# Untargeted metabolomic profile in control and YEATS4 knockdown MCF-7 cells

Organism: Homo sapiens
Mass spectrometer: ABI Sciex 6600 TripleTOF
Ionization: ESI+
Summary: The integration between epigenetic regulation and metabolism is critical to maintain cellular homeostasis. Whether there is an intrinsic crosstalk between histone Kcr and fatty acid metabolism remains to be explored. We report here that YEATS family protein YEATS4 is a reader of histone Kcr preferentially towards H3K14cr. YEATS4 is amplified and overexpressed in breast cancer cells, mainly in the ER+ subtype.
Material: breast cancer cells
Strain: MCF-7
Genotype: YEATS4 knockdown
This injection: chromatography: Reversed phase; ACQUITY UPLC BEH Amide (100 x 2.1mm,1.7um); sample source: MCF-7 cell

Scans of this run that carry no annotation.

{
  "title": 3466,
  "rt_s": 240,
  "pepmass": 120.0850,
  "mzs": [53.040, 65.040, 77.041, 91.058, 93.074, 102.049, 103.059, 120.085],
  "intensities": [0.097, 0.042, 1.000, 0.436, 0.075, 0.061, 0.812, 0.080]
}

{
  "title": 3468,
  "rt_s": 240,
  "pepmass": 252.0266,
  "mzs": [43.018, 56.965, 57.073, 71.952, 72.961, 82.028, 82.982, 97.992, 98.977, 100.992, 108.019, 124.051, 126.031, 128.990, 138.090, 140.041, 155.120, 170.017],
  "intensities": [0.066, 0.421, 0.066, 0.066, 0.066, 0.066, 0.066, 0.464, 1.000, 0.247, 0.131, 0.098, 0.441, 0.316, 0.098, 0.098, 0.098, 0.725]
}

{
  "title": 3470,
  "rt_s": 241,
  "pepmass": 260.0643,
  "mzs": [98.977],
  "intensities": [1.000]
}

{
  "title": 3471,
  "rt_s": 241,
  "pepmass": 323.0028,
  "mzs": [98.977, 103.059, 176.004, 176.998, 178.898, 190.974, 192.002, 204.015, 205.036, 206.003, 210.051, 241.000, 246.015, 259.014, 264.032, 265.033, 282.052, 287.038],
  "intensities": [0.820, 0.050, 0.076, 0.050, 0.050, 0.050, 0.239, 0.050, 0.050, 0.050, 0.050, 1.000, 0.050, 0.101, 0.126, 0.076, 0.050, 0.050]
}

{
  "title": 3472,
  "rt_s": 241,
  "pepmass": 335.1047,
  "mzs": [56.966, 97.992, 126.024, 147.014, 160.049, 170.019, 186.023, 188.033, 204.043],
  "intensities": [0.050, 0.144, 0.258, 0.057, 0.042, 1.000, 0.061, 0.059, 0.341]
}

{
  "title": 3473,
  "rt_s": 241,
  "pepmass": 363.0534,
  "mzs": [98.978, 126.028, 147.017, 152.938, 156.017, 167.934, 170.017, 186.026, 188.037, 204.041, 214.963, 215.964, 243.049, 259.999, 261.063, 261.967, 271.981, 363.054],
  "intensities": [0.130, 0.130, 0.065, 0.065, 0.130, 0.130, 0.324, 0.130, 0.130, 0.130, 0.194, 0.130, 1.000, 0.130, 0.130, 0.130, 0.130, 0.130]
}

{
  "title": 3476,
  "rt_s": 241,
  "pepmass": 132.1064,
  "mzs": [41.039, 43.056, 44.051, 86.098],
  "intensities": [0.280, 0.540, 1.000, 0.244]
}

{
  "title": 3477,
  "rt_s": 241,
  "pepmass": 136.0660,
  "mzs": [40.015, 43.056, 44.052, 45.054, 53.997, 55.056, 65.044, 67.030, 69.073, 73.063, 77.020, 86.098, 90.024, 90.126, 92.030, 94.044, 109.056, 119.039],
  "intensities": [0.053, 0.107, 0.214, 0.107, 0.107, 0.053, 0.053, 0.107, 0.161, 0.053, 0.053, 0.958, 0.053, 0.107, 0.161, 0.107, 0.161, 1.000]
}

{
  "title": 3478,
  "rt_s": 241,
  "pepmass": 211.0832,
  "mzs": [56.965, 81.996, 97.995, 100.994, 108.014, 122.032, 124.048, 126.023, 128.987, 140.042, 170.019],
  "intensities": [0.520, 0.073, 1.000, 0.091, 0.073, 0.055, 0.055, 0.246, 0.073, 0.055, 0.073]
}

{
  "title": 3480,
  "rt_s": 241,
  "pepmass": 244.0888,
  "mzs": [70.065, 82.998, 85.029, 94.038, 95.026, 98.980, 101.008, 101.955, 112.053, 112.928, 124.029, 140.920, 170.048, 226.082, 244.093],
  "intensities": [0.063, 0.126, 0.063, 0.063, 0.063, 0.126, 0.158, 0.063, 1.000, 0.095, 0.063, 0.063, 0.063, 0.063, 0.126]
}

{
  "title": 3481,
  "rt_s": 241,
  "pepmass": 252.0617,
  "mzs": [56.966, 67.982, 72.964, 81.998, 84.962, 86.980, 97.991, 100.992, 108.015, 122.033, 124.048, 126.026, 128.990, 140.044, 142.060, 152.044, 170.052, 188.066],
  "intensities": [1.000, 0.063, 0.063, 0.063, 0.079, 0.063, 0.352, 0.079, 0.285, 0.136, 0.423, 0.284, 0.128, 0.177, 0.101, 0.132, 0.663, 0.079]
}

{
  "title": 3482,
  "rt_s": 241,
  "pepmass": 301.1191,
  "mzs": [56.966, 72.961, 86.097, 97.994, 124.046, 126.024, 140.042, 153.028, 170.017, 188.027],
  "intensities": [0.094, 0.042, 0.157, 0.303, 0.092, 0.398, 0.090, 0.186, 1.000, 0.059]
}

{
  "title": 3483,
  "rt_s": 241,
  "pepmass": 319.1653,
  "mzs": [86.102, 97.992, 110.047, 115.998, 126.028, 127.000, 128.057, 132.114, 142.027, 153.028, 154.077, 155.034, 170.019, 188.068, 202.114, 206.045, 215.033, 301.153],
  "intensities": [0.455, 0.364, 0.273, 0.182, 0.273, 0.182, 0.182, 0.182, 0.182, 0.273, 0.273, 0.182, 1.000, 0.273, 0.182, 0.182, 0.182, 0.364]
}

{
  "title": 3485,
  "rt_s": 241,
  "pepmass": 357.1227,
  "mzs": [86.096, 157.104, 162.078, 166.017, 170.017, 172.046, 175.017, 192.002, 197.998, 214.965, 221.026, 223.997, 239.040, 244.036, 266.025, 298.051, 339.110, 357.120],
  "intensities": [0.332, 0.166, 0.166, 0.332, 0.332, 0.166, 0.166, 0.166, 0.166, 0.332, 0.332, 0.332, 0.332, 0.498, 0.332, 0.332, 0.498, 1.000]
}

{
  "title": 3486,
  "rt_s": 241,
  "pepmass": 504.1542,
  "mzs": [66.944, 125.084, 132.105, 186.965, 190.878, 225.978, 265.977, 286.193, 300.013, 314.016, 323.098, 339.079, 357.128, 412.080, 413.139, 445.108, 463.121, 486.094],
  "intensities": [0.250, 0.250, 0.250, 0.250, 0.250, 0.500, 0.250, 0.500, 0.250, 0.250, 0.250, 0.500, 0.750, 0.500, 0.750, 0.750, 0.500, 1.000]
}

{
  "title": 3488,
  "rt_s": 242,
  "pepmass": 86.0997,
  "mzs": [41.040, 43.056, 44.051],
  "intensities": [1.000, 0.504, 0.520]
}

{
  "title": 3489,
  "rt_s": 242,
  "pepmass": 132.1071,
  "mzs": [41.040, 43.056, 44.051, 86.098],
  "intensities": [0.303, 0.650, 1.000, 0.263]
}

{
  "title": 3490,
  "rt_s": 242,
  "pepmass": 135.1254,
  "mzs": [41.037, 42.047, 43.051, 44.050, 45.056, 46.075, 69.072, 86.098, 89.117],
  "intensities": [0.046, 0.044, 0.234, 0.804, 0.425, 1.000, 0.041, 0.691, 0.543]
}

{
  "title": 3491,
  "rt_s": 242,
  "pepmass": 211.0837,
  "mzs": [56.965, 71.952, 81.006, 81.998, 82.982, 83.977, 84.961, 86.098, 89.117, 97.992, 100.995, 108.018, 122.030, 124.049, 126.029, 128.987, 140.042, 170.023],
  "intensities": [1.000, 0.093, 0.093, 0.124, 0.062, 0.093, 0.124, 0.062, 0.062, 0.782, 0.124, 0.370, 0.156, 0.156, 0.240, 0.124, 0.093, 0.093]
}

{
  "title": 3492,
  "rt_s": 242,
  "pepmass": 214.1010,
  "mzs": [41.043, 43.050, 44.051, 54.987, 56.964, 69.072, 72.938, 81.996, 83.000, 86.098, 97.992, 101.016, 108.012, 111.005, 123.014, 124.098, 127.024, 168.091],
  "intensities": [0.080, 0.080, 0.239, 0.080, 0.319, 0.159, 0.080, 0.080, 1.000, 0.442, 0.159, 0.159, 0.159, 0.398, 0.159, 0.159, 0.159, 0.981]
}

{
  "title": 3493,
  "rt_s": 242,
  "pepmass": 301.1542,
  "mzs": [56.967, 72.961, 86.098, 97.995, 124.046, 126.029, 140.042, 142.059, 152.042, 153.026, 170.056, 171.037, 179.060, 188.064, 301.155],
  "intensities": [0.192, 0.063, 0.206, 0.109, 0.239, 0.137, 0.152, 0.055, 0.078, 0.349, 1.000, 0.053, 0.046, 0.094, 0.082]
}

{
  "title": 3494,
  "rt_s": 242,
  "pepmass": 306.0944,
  "mzs": [174.045],
  "intensities": [1.000]
}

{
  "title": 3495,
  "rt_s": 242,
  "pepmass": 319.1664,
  "mzs": [170.056, 174.045, 221.020],
  "intensities": [0.081, 1.000, 0.046]
}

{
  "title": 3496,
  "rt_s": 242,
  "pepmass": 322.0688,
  "mzs": [41.040, 56.967, 86.097, 87.105, 121.108, 124.048, 126.026, 129.064, 162.073, 170.054, 190.015, 204.039, 221.028, 223.039, 224.022, 256.030, 283.139, 301.163],
  "intensities": [0.080, 0.160, 0.308, 0.080, 0.040, 0.080, 0.040, 0.040, 0.080, 0.321, 1.000, 0.201, 0.120, 0.080, 0.080, 0.120, 0.080, 0.080]
}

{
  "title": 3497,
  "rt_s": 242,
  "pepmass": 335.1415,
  "mzs": [56.966, 67.983, 147.016, 160.047, 170.021, 174.030, 176.045, 186.030, 190.031, 204.041, 222.055],
  "intensities": [0.154, 0.109, 0.178, 0.062, 0.256, 0.065, 0.144, 0.130, 0.043, 1.000, 0.059]
}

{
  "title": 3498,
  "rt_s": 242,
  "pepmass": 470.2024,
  "mzs": [56.968, 170.021, 176.045, 186.032, 204.039, 320.134, 335.152, 337.095, 339.110, 340.113, 354.120, 357.117, 375.133, 411.131, 413.662, 414.165, 452.172, 470.201],
  "intensities": [0.008, 0.008, 0.008, 0.008, 0.039, 0.008, 0.008, 0.008, 0.015, 0.008, 0.012, 0.033, 0.008, 0.015, 0.015, 0.008, 0.015, 1.000]
}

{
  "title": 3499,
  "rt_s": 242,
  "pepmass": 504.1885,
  "mzs": [176.073, 281.020, 357.075, 370.071, 373.127, 403.117, 439.127, 445.120, 470.201, 470.701, 486.144, 504.194],
  "intensities": [0.022, 0.022, 0.022, 0.022, 0.022, 0.022, 0.022, 0.022, 0.285, 0.022, 0.022, 1.000]
}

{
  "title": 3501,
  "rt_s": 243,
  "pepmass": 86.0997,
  "mzs": [41.041, 43.056, 44.051],
  "intensities": [1.000, 0.504, 0.786]
}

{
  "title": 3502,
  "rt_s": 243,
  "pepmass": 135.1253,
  "mzs": [40.029, 43.051, 44.051, 45.057, 46.074, 89.116],
  "intensities": [0.047, 0.197, 0.585, 0.458, 1.000, 0.331]
}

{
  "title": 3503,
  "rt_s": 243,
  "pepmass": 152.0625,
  "mzs": [43.031, 55.029, 80.024, 82.042, 107.039, 110.036, 134.049, 135.034, 152.063],
  "intensities": [0.075, 0.051, 0.063, 0.058, 0.075, 0.475, 0.062, 1.000, 0.124]
}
